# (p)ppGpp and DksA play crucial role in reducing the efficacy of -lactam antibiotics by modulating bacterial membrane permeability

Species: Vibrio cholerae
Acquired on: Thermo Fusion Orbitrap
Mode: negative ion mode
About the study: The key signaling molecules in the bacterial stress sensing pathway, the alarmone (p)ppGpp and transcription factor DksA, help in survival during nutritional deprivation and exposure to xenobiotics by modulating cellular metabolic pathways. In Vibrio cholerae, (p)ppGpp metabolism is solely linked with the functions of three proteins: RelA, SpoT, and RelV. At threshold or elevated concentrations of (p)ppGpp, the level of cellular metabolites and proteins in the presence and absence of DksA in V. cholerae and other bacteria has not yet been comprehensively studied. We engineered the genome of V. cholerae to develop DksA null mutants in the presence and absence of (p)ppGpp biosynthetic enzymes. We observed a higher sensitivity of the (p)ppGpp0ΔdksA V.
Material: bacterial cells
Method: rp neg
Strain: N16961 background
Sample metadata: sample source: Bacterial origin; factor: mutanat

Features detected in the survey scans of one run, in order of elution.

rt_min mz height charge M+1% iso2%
3.06 633.1272 2.8e4 1 22 -
3.06 228.0515 2.1e4 - - -
3.06 146.9613 1.5e4 - - -
3.06 216.8804 9.8e3 - - -
3.06 655.1091 9.1e3 - - -
3.06 664.0566 7.4e3 - - -
3.06 162.8933 6.9e3 - - -
3.06 162.0420 6.5e3 - - -
3.06 263.0709 5.4e3 - - -
3.06 136.8944 3.6e3 - - -
3.09 116.0352 3.0e4 - - -
3.09 102.0195 2.8e4 - - -
3.09 277.8769 9.3e3 - - -
3.09 182.9193 5.5e3 - - -
3.09 173.0067 4.9e3 - - -
3.09 263.8558 4.7e3 - - -
3.09 277.0118 4.6e3 - - -
3.09 365.8891 4.1e3 - - -
3.09 181.9471 4.0e3 - - -
3.09 179.0350 3.2e3 - - -
3.12 117.0191 3.2e4 - - -
3.12 150.9827 1.6e4 - - -
3.12 268.0441 1.1e4 - - -
3.12 218.0493 6.6e3 - - -
3.12 670.1651 5.0e3 - - -
3.12 373.1731 5.0e3 - - -
3.12 211.9145 4.5e3 - - -
3.12 262.9119 4.2e3 - - -
3.12 91.2348 3.4e3 - - -
3.12 201.1132 2.7e3 - - -
3.12 344.9793 2.3e3 - - -
3.15 128.9594 2.4e4 - - -
3.15 127.0148 1.7e4 - - -
3.15 337.0446 9.4e3 - - -
3.15 218.0671 6.7e3 - - -
3.15 125.0242 5.4e3 - - -
3.15 509.7961 3.2e3 - - -
3.15 85.0293 2.9e3 - - -
3.15 161.9256 2.8e3 - - -
3.18 102.0195 2.6e4 - - -
3.18 311.1000 1.6e4 - - -
3.18 275.9188 1.0e4 - - -
3.18 188.9331 6.2e3 - - -
3.18 114.9897 6.1e3 - - -
3.18 114.0195 4.9e3 - - -
3.18 173.1182 4.2e3 - - -
3.18 229.0120 4.0e3 - - -
3.18 188.8613 3.7e3 - - -
3.18 269.9066 3.6e3 - - -
3.18 463.8963 3.3e3 - - -
3.18 363.8931 3.3e3 - - -
3.18 91.0544 3.0e3 - - -
3.18 156.0302 2.9e3 - - -
3.18 164.8956 2.7e3 - - -
3.21 169.8336 6.9e3 - - -
3.21 361.8725 6.0e3 - - -
3.21 224.9088 6.0e3 - - -
3.21 320.8864 4.5e3 - - -
3.21 186.9295 4.4e3 - - -
3.21 199.0724 4.2e3 - - -
3.21 228.9048 3.9e3 - - -
3.21 540.9347 3.8e3 - - -
3.21 94.9948 3.6e3 - - -
3.21 194.8557 3.1e3 - - -
3.21 215.1290 2.6e3 - - -
3.21 177.9570 2.6e3 - - -
3.24 299.9193 1.6e4 - - -
3.24 197.8898 1.1e4 - - -
3.24 292.9090 9.5e3 - - -
3.24 213.1245 8.2e3 - - -
3.24 324.8809 7.6e3 - - -
3.24 388.8914 7.3e3 - - -
3.24 106.9435 5.1e3 - - -
3.24 365.8494 5.0e3 - - -
3.24 342.8252 4.1e3 - - -
3.24 199.8869 4.0e3 - - -
3.24 330.8993 3.6e3 - - -
3.24 174.8871 3.2e3 - - -
3.24 90.9525 3.2e3 - - -
3.24 250.9212 3.2e3 - - -
3.24 247.9238 3.0e3 - - -
3.24 324.8464 2.8e3 - - -
3.27 320.9039 7.9e3 - - -
3.27 306.9193 6.6e3 - - -
3.27 170.9437 4.0e3 - - -
3.27 171.8317 4.0e3 - - -
3.27 211.8309 3.6e3 - - -
3.27 188.8876 3.1e3 - - -
3.30 307.8907 1.6e4 - - -
3.30 167.8366 8.8e3 - - -
3.30 356.8308 8.4e3 - - -
3.30 231.9436 7.0e3 - - -
3.30 225.9267 6.3e3 - - -
3.30 343.8937 5.9e3 - - -
3.30 350.8584 4.7e3 - - -
3.30 190.8883 4.4e3 - - -
3.30 620.0541 3.8e3 - - -
3.30 257.9191 3.4e3 - - -
3.30 304.9138 3.1e3 - - -
3.30 443.8311 2.8e3 - - -
